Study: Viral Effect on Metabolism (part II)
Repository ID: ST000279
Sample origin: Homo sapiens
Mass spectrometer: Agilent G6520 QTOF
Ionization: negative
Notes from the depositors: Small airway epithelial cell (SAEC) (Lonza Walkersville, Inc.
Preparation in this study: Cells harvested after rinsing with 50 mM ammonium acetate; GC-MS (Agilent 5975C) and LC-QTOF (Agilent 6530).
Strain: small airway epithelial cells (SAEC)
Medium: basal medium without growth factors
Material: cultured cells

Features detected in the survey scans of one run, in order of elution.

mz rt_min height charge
136.936 7.96 1.1e3 -
817.265 7.97 1.9e3 1
394.974 7.97 1.9e3 -
547.168 7.97 1.2e3 -
375.119 7.99 2.6e3 -
223.013 7.99 1.8e3 -
498.221 7.99 1.3e3 -
401.096 7.99 1.1e3 -
194.054 8.01 1.8e3 -
687.170 8.01 1.3e3 -
525.125 8.01 1.2e3 -
706.993 8.01 1.1e3 -
671.196 8.02 1.8e3 -
365.267 8.04 1.3e3 -
273.008 8.07 1.6e3 -
344.981 8.07 1.4e3 -
341.010 8.07 1.1e3 -
555.095 8.09 2.5e3 1
707.171 8.11 2.2e3 1
723.147 8.11 1.4e3 -
285.044 8.12 1.8e3 -
229.045 8.12 1.1e3 -
325.020 8.12 1.1e3 -
330.092 8.14 1.7e3 -
613.054 8.16 1.4e3 -
561.104 8.16 1.3e3 -
393.052 8.17 3.2e3 -
263.038 8.17 2.8e3 -
289.076 8.17 1.4e3 -
316.069 8.17 1.1e3 -
218.994 8.19 2.9e3 -
372.078 8.19 2.1e3 -
395.045 8.19 1.2e3 -
597.078 8.22 2.7e3 -
599.076 8.22 1.9e3 1
251.070 8.22 1.8e3 -
226.999 8.22 1.5e3 -
446.999 8.24 1.7e3 -
206.022 8.24 1.4e3 -
504.959 8.26 1.6e3 -
315.112 8.26 1.4e3 -
594.962 8.26 1.3e3 -
502.964 8.26 1.2e3 -
444.993 8.27 2.4e3 -
228.068 8.27 1.6e3 -
272.087 8.27 1.2e3 -
372.074 8.29 2.1e3 -
502.960 8.29 1.3e3 -
233.043 8.29 1.1e3 -
562.915 8.31 1.2e3 -
657.035 8.32 1.5e3 -
289.071 8.32 1.4e3 -
714.994 8.32 1.2e3 -
655.038 8.34 1.5e3 -
392.867 8.36 1.1e3 -
253.217 8.37 2.6e3 -
282.961 8.37 1.3e3 -
334.910 8.39 1.2e3 -
279.054 8.39 1.2e3 -
394.866 8.39 1.2e3 -
265.015 8.41 1.7e3 -
490.982 8.41 1.7e3 -
548.939 8.44 1.7e3 -
322.936 8.44 1.7e3 -
250.039 8.44 1.5e3 -
376.895 8.46 3.5e3 -
544.953 8.46 3.0e3 1
380.890 8.46 2.5e3 -
662.859 8.46 1.5e3 -
344.978 8.46 1.2e3 -
322.112 8.47 2.5e3 -
604.901 8.47 2.1e3 -
194.988 8.47 1.6e3 -
606.900 8.47 1.3e3 -
502.248 8.47 1.1e3 -
214.021 8.49 2.7e3 -
250.042 8.49 1.4e3 -
289.076 8.49 1.4e3 -
438.027 8.49 1.2e3 -
434.853 8.51 1.9e3 -
388.131 8.52 1.5e3 -
316.063 8.54 1.9e3 -
436.850 8.56 2.9e3 -
494.808 8.56 1.9e3 -
233.040 8.56 1.1e3 -
307.006 8.57 1.3e3 -
552.767 8.57 1.3e3 -
554.764 8.57 1.2e3 -
492.809 8.57 1.1e3 -
487.277 8.59 1.7e3 -
438.848 8.61 2.0e3 -
265.025 8.62 1.8e3 -
496.805 8.62 1.6e3 -
250.039 8.62 1.6e3 -
301.094 8.62 1.3e3 -
289.073 8.64 1.9e3 -
124.999 8.64 1.1e3 -
233.001 8.66 2.3e3 -
330.980 8.66 1.9e3 -
96.922 8.66 1.2e3 -
388.822 8.66 1.2e3 -
199.804 8.67 2.4e3 -
315.110 8.67 1.2e3 -
194.993 8.69 1.5e3 -
208.936 8.69 1.4e3 -
311.168 8.69 1.2e3 -
262.062 8.71 1.6e3 -
277.055 8.71 1.2e3 -
271.979 8.72 1.9e3 -
251.066 8.72 1.6e3 -
347.085 8.72 1.5e3 -
208.941 8.74 1.4e3 -
168.967 8.74 1.1e3 -
154.880 8.76 2.0e3 -
265.028 8.76 1.8e3 -
504.628 8.76 1.7e3 -
250.835 8.76 1.5e3 -
132.920 8.76 1.3e3 -
385.897 8.76 1.3e3 -
269.979 8.77 3.4e3 -
339.036 8.77 1.7e3 -
384.717 8.77 1.7e3 -
558.594 8.77 1.6e3 -
564.585 8.77 1.3e3 -
445.853 8.77 1.2e3 -
253.073 8.79 2.8e3 -
562.587 8.79 1.8e3 -
325.016 8.79 1.6e3 -
258.919 8.79 1.5e3 -
113.035 8.79 1.4e3 -
345.089 8.81 3.1e3 -
272.796 8.81 2.3e3 -
442.675 8.81 2.2e3 -
161.996 8.81 2.0e3 -
193.002 8.81 2.0e3 -
446.670 8.81 1.8e3 -
329.937 8.81 1.6e3 -
248.838 8.81 1.4e3 -
386.714 8.81 1.3e3 -
325.183 8.81 1.2e3 -
258.848 8.81 1.2e3 -
132.868 8.81 1.2e3 -
134.865 8.81 1.1e3 -
326.759 8.82 3.0e3 -
272.794 8.82 2.2e3 -
152.937 8.82 2.0e3 -
114.023 8.82 2.0e3 -
208.845 8.82 2.0e3 -
500.633 8.82 1.9e3 -
250.040 8.82 1.8e3 -
324.762 8.82 1.6e3 -
387.896 8.82 1.6e3 -
327.938 8.82 1.5e3 -
212.838 8.82 1.2e3 -
330.753 8.82 1.1e3 -
288.986 8.84 3.5e3 -
210.842 8.84 2.4e3 -
276.049 8.84 2.3e3 -
189.005 8.84 1.8e3 -
337.233 8.84 1.8e3 -
560.590 8.84 1.7e3 -
413.052 8.84 1.4e3 -
421.093 8.84 1.3e3 -
318.064 8.84 1.1e3 -
328.756 8.86 2.5e3 -
257.050 8.86 2.1e3 -
323.096 8.86 1.7e3 -
347.016 8.86 1.1e3 -
170.833 8.86 1.1e3 -
195.037 8.86 1.1e3 -
444.673 8.87 2.4e3 -
502.632 8.87 2.3e3 -
193.004 8.87 2.3e3 -
387.056 8.87 2.1e3 -
271.984 8.87 1.6e3 -
256.850 8.87 1.3e3 -
275.051 8.87 1.2e3 -
191.016 8.87 1.2e3 -
234.003 8.87 1.2e3 -
535.168 8.89 2.7e3 1
189.033 8.89 1.8e3 -
201.042 8.91 2.0e3 -
418.090 8.91 1.5e3 -
331.102 8.91 1.2e3 -
764.710 8.91 1.2e3 -
192.031 8.91 1.2e3 -
413.107 8.92 1.7e3 -
762.713 8.92 1.7e3 -
199.169 8.92 1.6e3 -
549.186 8.92 1.5e3 -
648.792 8.92 1.5e3 -
642.800 8.92 1.2e3 -
404.073 8.92 1.2e3 -
134.895 8.94 2.0e3 -
702.755 8.94 1.9e3 -
521.153 8.94 1.4e3 -
330.981 8.94 1.3e3 -
760.716 8.94 1.3e3 -
590.837 8.94 1.2e3 -
646.794 8.96 2.3e3 -
644.797 8.96 2.2e3 -
704.753 8.96 1.8e3 -
486.895 8.96 1.7e3 -
584.841 8.96 1.6e3 -
966.830 8.96 1.3e3 -
706.750 8.96 1.2e3 -
526.883 8.97 3.5e3 -
588.836 8.97 3.1e3 -
964.835 8.97 2.1e3 -
428.937 8.97 1.7e3 -
590.832 8.97 1.7e3 -
532.876 8.97 1.7e3 -
474.102 8.97 1.5e3 -
962.839 8.97 1.3e3 -
194.993 8.97 1.2e3 -
430.960 8.97 1.2e3 -
586.838 8.99 3.4e3 -
844.931 8.99 1.8e3 -
906.877 8.99 1.8e3 -
132.918 8.99 1.4e3 -
588.018 8.99 1.3e3 -
647.974 8.99 1.1e3 -
393.162 9.01 2.9e3 -
209.073 9.01 2.1e3 -
223.019 9.01 1.7e3 -
308.085 9.01 1.5e3 -
457.148 9.01 1.4e3 -
590.019 9.01 1.4e3 -
251.065 9.01 1.3e3 -
405.134 9.01 1.1e3 -
484.899 9.01 1.1e3 -
137.034 9.02 2.0e3 -
532.058 9.02 1.8e3 -
432.948 9.02 1.7e3 -
492.905 9.02 1.4e3 -
236.065 9.02 1.4e3 -
850.916 9.02 1.1e3 -
472.100 9.06 3.2e3 -
530.060 9.06 2.1e3 -
394.156 9.06 1.2e3 -
675.224 9.06 1.1e3 -
908.055 9.09 1.3e3 -
674.220 9.11 2.7e3 -
732.182 9.11 1.4e3 1
394.161 9.11 1.3e3 -
390.823 9.11 1.1e3 -
411.046 9.12 2.4e3 -
364.116 9.12 1.1e3 -
935.120 9.14 3.3e3 -
214.036 9.14 1.9e3 -
231.063 9.14 1.2e3 -
415.147 9.16 1.9e3 -
629.061 9.17 2.3e3 -
223.021 9.17 1.5e3 -
431.105 9.17 1.1e3 -
350.105 9.17 1.1e3 -
423.082 9.19 1.4e3 -
833.181 9.21 1.5e3 -
335.074 9.21 1.1e3 -
115.075 9.22 1.5e3 -
1091.265 9.22 1.2e3 -
650.302 9.24 2.1e3 -
316.069 9.24 1.2e3 -
114.023 9.26 1.6e3 -
113.034 9.27 1.4e3 -
579.169 9.27 1.3e3 -
211.071 9.29 1.8e3 -
435.006 9.29 1.3e3 -
231.060 9.31 1.7e3 -
651.299 9.31 1.3e3 -
910.388 9.31 1.1e3 -
729.240 9.32 3.1e3 -
209.077 9.36 3.4e3 -
322.079 9.36 1.2e3 -
262.063 9.37 1.4e3 -
433.182 9.39 1.4e3 -
520.162 9.39 1.3e3 -
676.042 9.41 1.7e3 -
472.247 9.41 1.3e3 -
231.062 9.42 2.1e3 -
618.085 9.42 1.6e3 -
447.182 9.44 2.1e3 -
706.991 9.44 1.2e3 -
281.246 9.46 1.9e3 -
730.243 9.46 1.1e3 -
585.077 9.47 1.3e3 -
210.040 9.47 1.3e3 -
413.198 9.47 1.1e3 -
931.361 9.49 1.9e3 -
787.198 9.49 1.6e3 -
579.177 9.49 1.5e3 -
789.197 9.49 1.4e3 -
744.970 9.49 1.1e3 -
491.145 9.49 1.1e3 -
527.124 9.51 2.8e3 -
994.080 9.51 1.2e3 1
129.088 9.51 1.2e3 -
330.981 9.52 1.1e3 -
214.041 9.52 1.1e3 -
474.919 9.54 2.0e3 -
134.897 9.54 1.6e3 -
370.979 9.54 1.5e3 -
789.964 9.54 1.4e3 -
732.004 9.56 2.0e3 -
1047.045 9.56 1.8e3 -
426.940 9.56 1.6e3 -
276.049 9.56 1.6e3 -
504.032 9.56 1.2e3 -
368.981 9.57 1.9e3 -
847.155 9.57 1.2e3 -
318.044 9.59 1.6e3 -
457.148 9.59 1.5e3 -
848.917 9.61 2.4e3 -
792.956 9.61 1.8e3 -
731.236 9.61 1.6e3 -
587.074 9.61 1.5e3 -
490.906 9.61 1.4e3 -
416.962 9.61 1.4e3 -
949.099 9.61 1.2e3 -
989.086 9.62 3.5e3 -
1051.040 9.62 2.5e3 -
644.796 9.62 1.4e3 -
347.085 9.62 1.3e3 -
584.841 9.62 1.2e3 -
590.833 9.62 1.2e3 -
487.277 9.62 1.2e3 -
908.873 9.62 1.1e3 -
635.353 9.62 1.1e3 -
993.081 9.64 3.3e3 -
932.130 9.64 2.6e3 -
689.017 9.64 1.8e3 -
992.086 9.64 1.7e3 -
1107.001 9.66 2.1e3 1
174.106 9.66 2.1e3 -
470.252 9.66 1.7e3 -
889.142 9.66 1.4e3 -
187.992 9.66 1.4e3 -
878.167 9.66 1.3e3 -
323.091 9.66 1.2e3 -
1053.038 9.66 1.2e3 -
473.922 9.66 1.1e3 -
1049.043 9.67 3.1e3 1
1191.209 9.67 3.1e3 -
786.964 9.67 2.9e3 -
1195.205 9.67 2.2e3 -
1030.012 9.67 2.0e3 -
904.879 9.67 1.7e3 -
325.185 9.67 1.7e3 -
1164.961 9.67 1.7e3 -
269.247 9.67 1.5e3 -
270.796 9.67 1.4e3 -
1177.237 9.67 1.4e3 -
311.167 9.67 1.4e3 -
855.979 9.67 1.1e3 -
423.086 9.67 1.1e3 -
313.022 9.69 2.1e3 -
631.058 9.69 2.0e3 -
529.118 9.69 1.9e3 -
573.100 9.69 1.8e3 -
1166.957 9.69 1.7e3 -
677.039 9.69 1.6e3 -
687.020 9.69 1.5e3 -
469.927 9.69 1.5e3 -
535.168 9.69 1.5e3 -
387.056 9.69 1.3e3 -
164.836 9.69 1.3e3 -
850.914 9.69 1.3e3 -
846.920 9.71 2.9e3 -
934.126 9.71 2.8e3 -
270.974 9.71 1.4e3 -
484.897 9.71 1.1e3 -
559.125 9.72 3.3e3 1
571.102 9.72 2.9e3 -
746.977 9.72 1.3e3 -
134.894 9.72 1.2e3 -
178.019 9.72 1.2e3 -
819.207 9.74 3.1e3 -
411.969 9.74 2.3e3 -
412.205 9.74 1.5e3 -
891.140 9.74 1.4e3 -
990.089 9.74 1.4e3 -
118.970 9.76 2.0e3 -
114.024 9.76 1.9e3 -
1108.999 9.76 1.8e3 -
676.048 9.76 1.5e3 -
937.122 9.76 1.1e3 -
411.052 9.77 2.7e3 -
465.021 9.77 1.4e3 -
315.110 9.77 1.3e3 -
831.183 9.79 2.4e3 -
112.985 9.79 1.2e3 -
172.030 9.79 1.1e3 -
1011.033 9.81 2.1e3 -
434.945 9.81 1.6e3 -
1192.211 9.81 1.4e3 -
379.048 9.82 2.7e3 -
461.115 9.82 1.6e3 -
693.025 9.82 1.5e3 -
524.297 9.82 1.5e3 -
695.030 9.82 1.4e3 -
